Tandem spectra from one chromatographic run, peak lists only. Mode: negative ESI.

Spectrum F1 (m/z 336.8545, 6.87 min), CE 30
318.879[12]
276.837[12]
258.918[4]
256.877[13]
238.892[100]
216.909[30]
158.920[3]
96.960[45]
59.013[3]

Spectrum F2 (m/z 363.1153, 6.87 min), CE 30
265.148[54]
265.135[34]
96.960[100]

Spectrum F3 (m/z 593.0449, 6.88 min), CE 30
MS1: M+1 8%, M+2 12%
495.089[100]
467.091[2]
380.062[8]
348.087[6]
346.072[59]
314.098[10]
296.085[5]

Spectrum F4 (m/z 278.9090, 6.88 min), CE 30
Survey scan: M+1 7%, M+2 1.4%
260.865[100]
158.926[6]
96.961[5]
78.968[3]
78.956[3]

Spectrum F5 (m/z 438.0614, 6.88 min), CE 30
86.023[100]

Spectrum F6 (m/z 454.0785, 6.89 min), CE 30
356.112[43]
96.959[100]

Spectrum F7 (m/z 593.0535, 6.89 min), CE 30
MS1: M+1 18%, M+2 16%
495.087[100]
479.743[2]
380.072[4]
380.051[8]
348.097[5]
348.088[4]
346.072[51]
314.104[4]
314.088[4]
148.009[4]

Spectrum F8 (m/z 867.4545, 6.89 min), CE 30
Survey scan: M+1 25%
238.892[100]

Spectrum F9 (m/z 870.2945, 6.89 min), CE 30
772.382[17]
772.336[100]
772.314[13]
772.304[17]
754.329[9]

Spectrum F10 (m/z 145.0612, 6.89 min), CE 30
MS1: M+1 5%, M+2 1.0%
74.026[19]
60.991[17]
56.996[100]
41.998[14]

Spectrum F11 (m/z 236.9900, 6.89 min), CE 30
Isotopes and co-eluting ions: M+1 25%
164.036[10]
158.958[100]
116.932[53]

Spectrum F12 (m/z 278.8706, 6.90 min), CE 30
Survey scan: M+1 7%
260.862[100]
198.953[3]
158.921[2]
128.040[2]
78.957[2]

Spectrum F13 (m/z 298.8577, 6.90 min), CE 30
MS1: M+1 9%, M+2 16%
298.857[6]
280.850[100]
218.896[3]

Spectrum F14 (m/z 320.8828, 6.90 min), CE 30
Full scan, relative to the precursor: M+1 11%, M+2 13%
260.891[2]
260.861[100]
158.927[5]
96.962[4]

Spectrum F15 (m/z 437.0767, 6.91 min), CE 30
400.865[32]
334.820[30]
238.892[100]
212.102[88]
179.980[22]
114.024[26]
96.958[48]
59.013[6]

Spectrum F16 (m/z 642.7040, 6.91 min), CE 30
606.793[44]
544.766[17]
544.742[100]
544.710[38]
358.834[27]
238.890[88]

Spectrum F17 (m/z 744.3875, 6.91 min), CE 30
744.386[100]

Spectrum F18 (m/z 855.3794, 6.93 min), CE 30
855.377[100]
837.368[4]
238.892[1]

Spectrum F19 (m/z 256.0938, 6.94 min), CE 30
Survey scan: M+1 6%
256.234[100]

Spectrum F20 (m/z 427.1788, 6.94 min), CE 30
178.083[29]
129.066[74]
59.016[100]

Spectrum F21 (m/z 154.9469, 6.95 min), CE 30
136.937[8]
76.970[5]
59.014[100]

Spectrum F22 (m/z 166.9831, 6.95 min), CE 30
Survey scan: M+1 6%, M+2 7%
120.947[100]

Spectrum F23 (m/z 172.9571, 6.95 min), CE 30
154.947[10]
136.936[100]
76.970[3]

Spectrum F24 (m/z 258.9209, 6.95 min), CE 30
258.912[100]

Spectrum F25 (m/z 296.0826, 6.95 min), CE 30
234.085[65]
61.991[100]

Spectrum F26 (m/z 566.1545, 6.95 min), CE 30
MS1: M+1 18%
61.994[50]
61.987[100]

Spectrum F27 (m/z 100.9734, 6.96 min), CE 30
56.985[100]

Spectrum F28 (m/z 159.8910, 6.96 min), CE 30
78.959[58]
59.014[100]

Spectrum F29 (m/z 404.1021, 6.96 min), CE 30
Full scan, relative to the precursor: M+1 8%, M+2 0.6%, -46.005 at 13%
61.988[100]

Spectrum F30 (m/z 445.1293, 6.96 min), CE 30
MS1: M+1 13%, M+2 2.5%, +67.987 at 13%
61.989[100]

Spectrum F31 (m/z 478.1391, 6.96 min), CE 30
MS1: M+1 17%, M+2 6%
61.988[100]

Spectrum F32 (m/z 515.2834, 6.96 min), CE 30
256.131[100]
128.036[85]

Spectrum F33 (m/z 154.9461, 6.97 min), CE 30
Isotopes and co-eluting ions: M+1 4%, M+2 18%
136.946[2]
136.935[3]
76.977[3]
76.969[4]
59.015[100]

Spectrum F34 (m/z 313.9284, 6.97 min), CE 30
61.988[100]

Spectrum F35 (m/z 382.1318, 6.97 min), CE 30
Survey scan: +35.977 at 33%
119.042[100]
59.012[70]

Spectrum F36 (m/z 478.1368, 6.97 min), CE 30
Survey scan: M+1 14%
238.890[2]
61.988[100]

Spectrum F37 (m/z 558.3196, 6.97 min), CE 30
558.325[100]
540.268[10]
514.366[3]
514.298[75]
514.263[15]
457.285[10]
272.171[11]

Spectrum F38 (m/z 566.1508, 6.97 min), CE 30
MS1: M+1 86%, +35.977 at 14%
61.990[100]

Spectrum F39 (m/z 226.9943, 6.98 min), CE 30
148.975[100]

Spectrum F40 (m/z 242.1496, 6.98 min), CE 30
61.989[100]

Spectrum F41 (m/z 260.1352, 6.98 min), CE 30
144.115[100]
131.080[87]
59.011[32]

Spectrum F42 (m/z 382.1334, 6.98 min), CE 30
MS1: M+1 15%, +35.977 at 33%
119.042[100]
119.032[50]
61.989[18]

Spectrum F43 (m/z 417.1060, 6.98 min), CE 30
241.070[100]
72.992[13]

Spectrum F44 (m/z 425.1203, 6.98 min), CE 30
342.885[67]
342.868[100]
61.989[92]
59.013[14]

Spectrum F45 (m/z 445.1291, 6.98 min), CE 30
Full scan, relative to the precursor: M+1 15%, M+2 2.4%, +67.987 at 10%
415.217[12]
61.989[100]
59.017[2]

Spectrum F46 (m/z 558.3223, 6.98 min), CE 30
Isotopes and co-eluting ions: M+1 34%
558.321[92]
514.374[2]
514.301[100]
457.274[9]

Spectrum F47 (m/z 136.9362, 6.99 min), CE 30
136.936[96]
76.972[100]

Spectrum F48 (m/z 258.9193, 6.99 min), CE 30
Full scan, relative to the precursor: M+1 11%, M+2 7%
214.915[99]
159.010[57]
96.957[100]
59.013[17]

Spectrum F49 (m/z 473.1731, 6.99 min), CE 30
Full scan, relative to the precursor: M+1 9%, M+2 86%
456.140[20]
455.160[100]
429.252[58]
358.155[35]
244.100[70]
210.047[20]
131.047[38]
130.064[37]
113.038[30]
96.006[18]

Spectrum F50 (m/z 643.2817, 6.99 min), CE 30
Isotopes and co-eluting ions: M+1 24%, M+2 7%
643.279[100]
626.246[3]
489.902[5]

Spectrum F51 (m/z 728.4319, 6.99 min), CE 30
728.436[100]
684.410[3]
684.379[11]
684.365[4]

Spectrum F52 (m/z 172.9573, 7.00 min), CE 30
154.948[9]
136.937[100]
76.970[9]

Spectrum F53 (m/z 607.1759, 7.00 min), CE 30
607.177[42]
547.164[4]
425.121[22]
384.981[14]
383.119[39]
341.103[22]
265.152[16]
227.098[8]
61.988[100]
59.015[10]

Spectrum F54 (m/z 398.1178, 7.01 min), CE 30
61.988[100]
59.015[20]

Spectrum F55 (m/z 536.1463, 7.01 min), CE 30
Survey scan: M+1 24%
260.876[24]
61.989[100]

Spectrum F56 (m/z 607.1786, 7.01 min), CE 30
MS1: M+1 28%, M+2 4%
607.188[35]
425.129[12]
341.102[10]
265.152[14]
61.990[100]

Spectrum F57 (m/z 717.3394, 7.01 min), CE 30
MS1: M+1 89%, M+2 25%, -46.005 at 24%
673.333[100]
141.020[23]

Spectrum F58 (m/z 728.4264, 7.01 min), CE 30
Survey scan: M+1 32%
728.471[5]
728.434[100]
728.359[3]
728.260[13]

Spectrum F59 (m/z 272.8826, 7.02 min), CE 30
116.928[100]

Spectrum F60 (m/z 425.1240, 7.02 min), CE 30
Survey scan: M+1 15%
388.886[100]
362.881[48]
342.857[47]
61.990[100]
59.016[49]

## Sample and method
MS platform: ABI Sciex 6600 TripleTOF
Method: HILIC, negative mode
Run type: pooled QC
Sample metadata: material: Holobiont; chromatography: HILIC; ACQUITY UPLC BEH Amide (100 x 2.1mm,1.7um); sample source: holobiont
Dataset: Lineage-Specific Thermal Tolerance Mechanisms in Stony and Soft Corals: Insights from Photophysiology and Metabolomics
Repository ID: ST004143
